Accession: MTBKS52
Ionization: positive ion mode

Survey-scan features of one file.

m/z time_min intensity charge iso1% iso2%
111.983 9.42 2.4e1 - - -
130.007 9.44 1.3e1 - - -
467.298 9.44 7.1e0 - - -
128.953 9.45 4.7e1 - - -
100.511 9.45 2.9e1 - - -
114.077 9.45 5.9e0 - - -
159.970 9.46 1.4e1 - - -
100.962 9.46 7.1e0 - - -
155.000 9.49 3.0e1 - - -
156.964 9.50 8.1e0 - - -
329.006 9.50 6.1e0 - - -
158.009 9.50 2.1e1 - - -
171.989 9.50 8.1e0 - - -
184.990 9.52 2.1e1 - - -
113.018 9.52 1.8e1 - - -
141.005 9.53 1.3e1 - - -
115.968 9.54 2.2e1 - - -
303.893 9.54 9.1e0 - - -
100.509 9.55 3.1e1 - - -
185.985 9.55 1.4e1 - - -
102.091 9.56 1.8e1 - - -
241.886 9.56 1.8e1 - - -
251.008 9.56 5.1e0 - - -
111.979 9.58 1.2e1 - - -
147.974 9.59 8.1e0 - - -
128.956 9.60 4.4e1 - - -
130.968 9.60 3.7e1 - - -
184.990 9.60 1.6e1 - - -
102.094 9.61 1.7e1 - - -
101.075 9.62 6.1e0 - - -
186.963 9.63 4.7e1 - - -
117.934 9.63 6.1e0 - - -
111.521 9.66 1.8e1 - - -
159.970 9.67 1.2e1 - - -
303.894 9.67 1.2e1 - - -
100.012 9.67 1.0e1 - - -
143.954 9.68 1.2e1 - - -
128.953 9.69 4.3e1 - - -
142.974 9.69 1.0e1 - - -
165.988 9.69 9.1e0 - - -
